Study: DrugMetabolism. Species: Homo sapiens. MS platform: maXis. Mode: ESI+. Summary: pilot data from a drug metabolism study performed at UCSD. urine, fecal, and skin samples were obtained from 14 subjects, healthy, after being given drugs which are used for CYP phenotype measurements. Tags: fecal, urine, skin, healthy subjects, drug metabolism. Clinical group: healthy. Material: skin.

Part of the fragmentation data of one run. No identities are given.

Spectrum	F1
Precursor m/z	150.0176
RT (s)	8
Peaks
(80.992) 33
(104.001) 53
(105.029) 100
(105.949) 34
(124.080) 32
(128.982) 33
(132.002) 27
(150.016) 68

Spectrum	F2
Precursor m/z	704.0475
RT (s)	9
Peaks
(314.386) 7
(320.916) 5
(362.757) 5
(416.834) 7
(425.826) 7
(498.878) 5
(514.904) 7
(574.815) 5
(582.274) 7
(593.803) 6
(622.041) 5
(622.408) 5
(632.947) 5
(644.009) 100
(645.010) 18
(646.010) 12
(676.932) 7
(698.006) 6

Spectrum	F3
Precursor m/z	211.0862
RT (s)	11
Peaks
(105.029) 38
(123.040) 6
(149.028) 6
(149.058) 100
(150.060) 19
(152.930) 5
(153.090) 5
(160.027) 5
(180.922) 4
(191.925) 5

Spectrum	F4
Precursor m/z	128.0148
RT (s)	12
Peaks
(74.966) 4
(84.951) 9
(86.953) 4
(86.990) 6
(100.022) 5
(101.013) 3
(104.998) 8
(109.024) 4
(110.006) 24
(111.011) 5
(117.037) 5
(118.022) 4
(119.027) 21
(121.027) 3
(125.025) 3
(128.016) 100

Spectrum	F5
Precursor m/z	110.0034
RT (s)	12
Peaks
(82.006) 46
(83.009) 15
(86.988) 76
(87.987) 16
(95.028) 7
(96.981) 5
(98.008) 29
(100.018) 100
(101.016) 22
(103.023) 7
(104.999) 62
(106.001) 20
(107.021) 10
(110.003) 76

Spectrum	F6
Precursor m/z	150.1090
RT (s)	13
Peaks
(88.069) 2
(110.007) 5
(111.004) 1
(114.086) 2
(119.012) 7
(128.017) 21
(128.983) 1
(132.098) 16
(133.100) 1
(137.025) 12
(145.047) 1
(146.027) 8
(146.996) 2
(150.109) 100

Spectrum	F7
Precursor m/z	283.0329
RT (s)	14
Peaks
(85.022) 13
(127.035) 8
(155.024) 9
(156.073) 9
(158.991) 6
(161.025) 7
(162.042) 9
(174.038) 8
(183.046) 34
(184.047) 10
(191.037) 16
(192.053) 100
(193.052) 29
(200.041) 33
(201.055) 15
(203.038) 12
(209.047) 10
(219.015) 12

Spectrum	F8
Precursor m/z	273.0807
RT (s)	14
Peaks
(85.023) 48
(97.021) 23
(127.042) 24
(143.015) 28
(145.044) 55
(173.026) 31
(183.044) 70
(184.050) 23
(185.037) 41
(191.039) 48
(192.052) 100
(200.042) 54
(201.055) 34
(203.036) 100
(233.053) 29
(245.051) 29
(263.061) 97
(264.069) 50

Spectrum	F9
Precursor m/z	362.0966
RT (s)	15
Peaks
(127.034) 8
(145.046) 18
(163.059) 12
(183.049) 9
(185.040) 45
(191.037) 13
(192.051) 18
(200.041) 22
(203.051) 100
(245.048) 6
(263.059) 10
(264.073) 10
(272.064) 18
(273.079) 46
(274.083) 8
(281.070) 25
(293.069) 6
(362.094) 7

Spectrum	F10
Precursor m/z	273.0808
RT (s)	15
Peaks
(85.023) 26
(97.022) 25
(113.065) 26
(127.037) 39
(145.045) 61
(155.016) 21
(161.027) 30
(162.028) 22
(173.027) 27
(183.047) 75
(185.035) 41
(192.056) 100
(200.041) 33
(203.036) 38
(205.039) 20
(209.048) 39
(233.045) 26
(263.061) 53

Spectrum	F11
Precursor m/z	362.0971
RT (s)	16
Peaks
(127.035) 28
(145.044) 33
(163.057) 22
(182.076) 13
(183.048) 15
(185.038) 50
(191.036) 22
(192.053) 20
(200.040) 24
(201.058) 13
(203.050) 100
(209.045) 16
(221.061) 11
(263.057) 22
(272.063) 26
(273.076) 32
(274.069) 11
(281.072) 35

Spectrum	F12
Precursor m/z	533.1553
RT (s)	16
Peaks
(163.058) 17
(191.038) 19
(200.044) 15
(245.055) 14
(263.059) 15
(264.072) 20
(272.068) 41
(273.080) 50
(279.039) 19
(281.072) 59
(353.040) 30
(353.089) 68
(354.108) 87
(355.109) 43
(362.099) 100
(365.096) 20
(425.114) 21
(443.119) 83

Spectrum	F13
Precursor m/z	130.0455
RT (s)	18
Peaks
(84.014) 3
(84.038) 59
(84.073) 6
(87.004) 5
(92.017) 5
(110.018) 5
(111.076) 2
(112.078) 3
(130.046) 100

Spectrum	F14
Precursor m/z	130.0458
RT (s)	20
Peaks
(84.038) 38
(85.040) 2
(113.017) 2
(130.046) 100

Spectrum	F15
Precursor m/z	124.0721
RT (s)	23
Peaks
(78.011) 4
(82.069) 2
(83.006) 6
(96.038) 3
(97.025) 5
(107.028) 4
(121.011) 3
(124.072) 100

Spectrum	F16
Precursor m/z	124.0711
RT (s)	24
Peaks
(78.976) 4
(96.039) 6
(117.004) 5
(120.979) 4
(122.043) 4
(124.070) 100

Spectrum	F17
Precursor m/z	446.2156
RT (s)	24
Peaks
(86.089) 20
(105.030) 5
(132.098) 100
(133.106) 16
(142.935) 4
(149.055) 11
(152.064) 5
(161.015) 4
(226.868) 5
(229.029) 6
(233.077) 10
(261.043) 5
(283.051) 4
(294.027) 7
(349.008) 4
(424.668) 4
(444.148) 4

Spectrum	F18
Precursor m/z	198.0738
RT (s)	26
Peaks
(95.077) 6
(99.080) 8
(105.027) 5
(127.047) 8
(133.046) 5
(135.940) 6
(138.056) 5
(140.067) 5
(141.051) 6
(151.037) 7
(158.957) 5
(174.965) 5
(179.068) 6
(180.072) 7
(188.051) 6
(193.002) 12
(195.028) 6
(198.072) 100

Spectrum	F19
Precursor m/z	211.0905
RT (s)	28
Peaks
(84.030) 5
(89.054) 5
(93.049) 5
(100.964) 5
(105.028) 31
(126.051) 12
(127.057) 5
(129.043) 6
(135.111) 9
(149.056) 100
(150.061) 8
(152.037) 5
(165.024) 5
(167.033) 5
(171.028) 6
(182.032) 5
(188.012) 5
(199.997) 10

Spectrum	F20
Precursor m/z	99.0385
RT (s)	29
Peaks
(98.978) 45
(99.039) 100

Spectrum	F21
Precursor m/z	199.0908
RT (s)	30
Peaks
(128.947) 8
(132.024) 15
(137.093) 13
(138.050) 9
(139.025) 17
(140.047) 10
(151.035) 15
(157.058) 9
(159.029) 22
(159.963) 9
(168.064) 9
(171.063) 13
(176.013) 11
(181.011) 12
(181.041) 10
(181.130) 15
(191.021) 9
(199.094) 100

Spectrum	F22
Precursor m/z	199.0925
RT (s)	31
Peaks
(106.979) 34
(113.014) 36
(126.049) 100
(128.028) 44
(135.030) 32
(139.072) 49
(140.064) 53
(141.936) 34
(152.037) 27
(152.061) 69
(153.072) 61
(156.030) 59
(157.997) 29
(158.080) 39
(167.078) 53
(169.080) 42
(179.997) 41

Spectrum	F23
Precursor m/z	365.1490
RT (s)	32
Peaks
(110.949) 36
(142.931) 36
(144.955) 41
(154.998) 31
(156.082) 55
(159.109) 34
(193.018) 36
(206.998) 38
(224.967) 34
(247.042) 36
(248.051) 53
(249.074) 58
(261.101) 56
(261.994) 34
(286.964) 100
(305.030) 42
(343.043) 39
(356.980) 41

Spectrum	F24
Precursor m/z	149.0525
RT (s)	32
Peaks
(85.055) 4
(89.053) 4
(102.048) 3
(105.029) 16
(106.030) 2
(127.033) 3
(131.083) 3
(149.055) 100

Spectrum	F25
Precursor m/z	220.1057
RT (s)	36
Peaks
(83.056) 6
(108.071) 5
(120.020) 8
(131.010) 6
(134.036) 6
(136.071) 6
(159.092) 8
(172.941) 4
(175.086) 5
(176.115) 100
(176.145) 9
(177.123) 14
(178.122) 4
(189.055) 6
(191.078) 5
(204.103) 6
(213.969) 5
(220.107) 41

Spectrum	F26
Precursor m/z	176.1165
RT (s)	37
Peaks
(116.067) 7
(122.009) 6
(150.008) 5
(152.948) 6
(159.074) 7
(172.971) 7
(176.115) 100

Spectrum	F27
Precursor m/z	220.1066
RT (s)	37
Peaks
(82.059) 7
(136.026) 4
(176.115) 100
(177.118) 12
(220.108) 34

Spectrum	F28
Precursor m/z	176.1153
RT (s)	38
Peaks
(105.031) 5
(106.986) 3
(111.074) 7
(115.032) 3
(115.071) 10
(136.924) 5
(139.001) 5
(139.034) 5
(139.073) 10
(142.982) 3
(149.010) 3
(153.001) 3
(153.031) 4
(157.083) 25
(157.999) 5
(158.080) 3
(170.019) 3
(176.115) 100

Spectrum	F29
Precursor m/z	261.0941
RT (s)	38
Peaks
(97.021) 73
(145.085) 73
(163.967) 68
(165.009) 62
(167.033) 76
(170.042) 100
(173.056) 62
(174.954) 88
(175.025) 73
(177.948) 82
(195.954) 73
(213.035) 85
(216.987) 71
(219.013) 97
(222.086) 65
(229.064) 62
(233.973) 94
(244.878) 62

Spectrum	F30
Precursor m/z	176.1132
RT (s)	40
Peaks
(85.059) 6
(101.051) 9
(115.070) 16
(118.975) 5
(121.061) 5
(129.085) 6
(132.040) 11
(134.098) 5
(135.024) 6
(139.073) 15
(139.102) 5
(140.039) 9
(145.013) 7
(154.938) 5
(157.083) 20
(158.069) 5
(170.962) 6
(176.116) 100

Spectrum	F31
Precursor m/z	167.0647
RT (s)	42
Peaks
(103.049) 6
(120.076) 100
(121.079) 12
(122.085) 6
(143.996) 4
(164.024) 4
(167.066) 73

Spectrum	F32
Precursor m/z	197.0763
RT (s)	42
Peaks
(83.040) 8
(118.911) 13
(136.922) 7
(140.949) 6
(145.018) 5
(154.936) 6
(155.027) 5
(165.047) 15
(170.056) 5
(172.943) 5
(174.969) 11
(177.020) 4
(178.953) 8
(179.086) 5
(190.955) 9
(191.027) 5
(197.077) 100

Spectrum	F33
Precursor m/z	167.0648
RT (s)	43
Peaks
(84.954) 18
(102.971) 6
(109.021) 7
(116.959) 8
(120.076) 45
(120.978) 7
(123.038) 6
(125.983) 7
(136.005) 7
(144.038) 8
(145.002) 7
(149.090) 7
(154.007) 7
(157.049) 5
(162.007) 6
(163.028) 17
(167.065) 100

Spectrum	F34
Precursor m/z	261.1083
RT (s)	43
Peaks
(100.951) 4
(137.057) 5
(142.047) 5
(154.927) 4
(162.995) 6
(183.969) 5
(187.055) 5
(213.040) 5
(217.010) 7
(231.007) 5
(239.039) 5
(248.053) 7
(255.951) 5
(261.109) 100

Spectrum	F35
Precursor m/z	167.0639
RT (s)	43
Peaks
(84.957) 7
(97.101) 9
(105.029) 4
(120.076) 16
(125.983) 5
(126.994) 4
(143.016) 6
(143.996) 5
(145.016) 5
(145.032) 5
(152.026) 6
(155.041) 5
(156.017) 5
(160.036) 7
(163.024) 7
(165.061) 6
(165.087) 5
(167.064) 100

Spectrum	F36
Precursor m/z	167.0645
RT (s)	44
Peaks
(84.953) 8
(97.055) 4
(105.028) 10
(105.065) 3
(106.084) 3
(109.027) 5
(120.976) 4
(121.078) 4
(125.015) 3
(139.079) 4
(139.109) 3
(143.994) 11
(146.055) 4
(149.053) 3
(151.037) 3
(162.004) 4
(163.026) 14
(167.066) 100

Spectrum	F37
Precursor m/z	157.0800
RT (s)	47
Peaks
(97.019) 4
(99.040) 4
(106.984) 4
(111.075) 4
(123.035) 4
(124.043) 16
(124.997) 9
(129.044) 4
(133.975) 5
(139.034) 7
(146.039) 6
(147.033) 4
(157.082) 100

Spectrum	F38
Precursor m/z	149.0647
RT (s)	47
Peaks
(102.972) 17
(105.027) 100
(106.027) 18
(139.070) 14

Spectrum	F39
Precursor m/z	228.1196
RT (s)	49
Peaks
(95.035) 4
(122.028) 5
(125.092) 3
(149.057) 14
(150.058) 3
(184.984) 7
(186.956) 5
(191.033) 3
(195.038) 4
(204.963) 4
(207.929) 3
(208.065) 5
(211.056) 4
(211.093) 12
(214.062) 3
(216.061) 4
(220.050) 5
(228.118) 100

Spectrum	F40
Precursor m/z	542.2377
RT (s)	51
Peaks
(228.115) 16
(337.103) 100
(338.110) 18

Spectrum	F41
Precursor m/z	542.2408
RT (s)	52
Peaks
(228.117) 23
(337.104) 100
(338.107) 32

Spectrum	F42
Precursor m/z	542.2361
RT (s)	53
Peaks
(228.121) 10
(337.104) 100
(338.107) 27

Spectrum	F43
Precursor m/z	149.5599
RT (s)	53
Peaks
(90.019) 19
(105.026) 100
(117.013) 26

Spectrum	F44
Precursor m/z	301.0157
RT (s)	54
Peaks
(157.080) 6
(169.048) 4
(169.061) 5
(186.089) 18
(204.028) 4
(221.057) 100
(222.060) 13
(223.055) 23
(243.197) 5
(301.016) 10

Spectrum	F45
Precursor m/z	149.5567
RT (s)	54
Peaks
(105.027) 100
(121.059) 26
(123.009) 23
(126.996) 94
(131.999) 31

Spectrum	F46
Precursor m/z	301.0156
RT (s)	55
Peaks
(151.036) 4
(157.079) 5
(158.081) 5
(162.082) 5
(163.073) 11
(185.023) 5
(185.079) 6
(186.081) 20
(221.057) 100
(222.062) 6
(223.053) 27
(255.038) 8
(259.001) 5
(264.053) 5
(271.036) 6
(299.103) 8
(299.149) 6
(301.015) 18

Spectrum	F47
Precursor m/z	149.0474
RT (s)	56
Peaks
(105.009) 35
(105.028) 100
(126.035) 12
(131.997) 14

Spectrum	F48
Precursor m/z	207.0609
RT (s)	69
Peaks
(96.990) 5
(105.031) 4
(107.039) 6
(128.063) 7
(133.028) 7
(148.119) 5
(149.097) 11
(153.019) 4
(155.978) 5
(189.039) 4
(191.138) 6
(194.070) 6
(204.876) 6
(207.059) 100

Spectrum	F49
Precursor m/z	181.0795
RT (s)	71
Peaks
(97.020) 8
(105.927) 6
(112.084) 8
(113.956) 7
(132.946) 7
(138.088) 7
(148.018) 10
(157.969) 10
(159.967) 41
(162.061) 8
(164.147) 7
(175.970) 6
(177.978) 6
(181.082) 100

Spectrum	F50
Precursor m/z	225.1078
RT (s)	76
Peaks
(123.079) 5
(137.052) 5
(141.939) 6
(142.127) 7
(149.053) 6
(153.050) 5
(170.049) 6
(184.053) 6
(184.964) 10
(190.997) 6
(201.933) 5
(203.029) 6
(206.070) 8
(207.095) 5
(212.077) 8
(225.109) 100

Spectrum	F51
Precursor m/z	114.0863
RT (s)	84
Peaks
(113.956) 5
(114.086) 100

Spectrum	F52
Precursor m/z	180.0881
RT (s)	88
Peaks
(125.091) 14
(143.103) 6
(144.058) 8
(149.820) 6
(151.094) 6
(157.047) 8
(159.048) 6
(161.054) 14
(162.073) 6
(171.084) 100
(172.086) 9
(180.088) 88

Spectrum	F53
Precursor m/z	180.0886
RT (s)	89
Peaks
(97.096) 6
(143.094) 8
(144.055) 6
(147.029) 6
(151.148) 5
(159.066) 6
(161.062) 7
(171.083) 100
(171.168) 4
(172.094) 7
(177.044) 5
(180.089) 78

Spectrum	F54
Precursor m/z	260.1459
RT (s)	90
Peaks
(86.090) 10
(95.043) 6
(107.079) 7
(143.103) 32
(153.066) 6
(155.034) 6
(162.075) 8
(165.088) 8
(171.082) 48
(173.080) 7
(177.044) 9
(179.078) 8
(180.087) 100
(192.868) 7
(198.101) 6
(217.073) 31
(243.033) 9
(244.005) 6

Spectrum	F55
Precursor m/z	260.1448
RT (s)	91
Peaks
(86.089) 7
(121.065) 5
(125.093) 7
(132.095) 13
(143.101) 24
(144.065) 5
(164.069) 6
(171.082) 49
(172.086) 5
(174.039) 6
(180.087) 100
(181.101) 7
(189.005) 4
(199.055) 6
(216.041) 7
(217.071) 15
(243.033) 7
(244.113) 7

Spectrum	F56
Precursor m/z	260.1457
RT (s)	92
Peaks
(125.090) 5
(132.097) 8
(133.104) 4
(143.103) 20
(171.084) 23
(172.085) 10
(180.088) 100
(198.106) 5
(199.057) 7
(202.084) 4
(215.035) 7
(217.075) 7
(231.089) 4
(235.083) 4
(243.031) 6

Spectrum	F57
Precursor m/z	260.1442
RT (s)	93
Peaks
(125.099) 5
(139.046) 5
(143.104) 18
(147.017) 5
(151.064) 5
(157.971) 4
(165.091) 5
(171.083) 42
(180.088) 100
(201.068) 4
(215.034) 5
(231.075) 9

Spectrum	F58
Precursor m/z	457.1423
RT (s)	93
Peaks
(125.090) 15
(183.099) 18
(217.071) 15
(259.093) 11
(292.978) 8
(293.005) 8
(294.107) 8
(296.002) 11
(297.037) 35
(312.055) 8
(314.947) 8
(315.043) 100
(340.148) 14
(343.016) 8
(359.071) 10
(372.981) 11
(399.064) 10
(457.139) 25

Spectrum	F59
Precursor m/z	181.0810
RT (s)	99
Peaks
(109.056) 2
(113.030) 3
(123.009) 3
(134.939) 2
(137.093) 3
(139.957) 3
(141.955) 11
(143.103) 2
(146.056) 5
(157.971) 3
(158.975) 3
(159.959) 14
(159.989) 2
(163.065) 2
(165.089) 5
(166.053) 4
(181.080) 100

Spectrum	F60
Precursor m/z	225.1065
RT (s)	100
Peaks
(84.954) 10
(97.088) 8
(109.103) 8
(113.960) 10
(127.075) 8
(159.972) 17
(165.041) 9
(166.109) 8
(167.068) 6
(178.095) 10
(180.975) 7
(181.046) 8
(184.964) 16
(191.996) 8
(195.972) 8
(209.147) 6
(219.031) 11
(225.109) 100
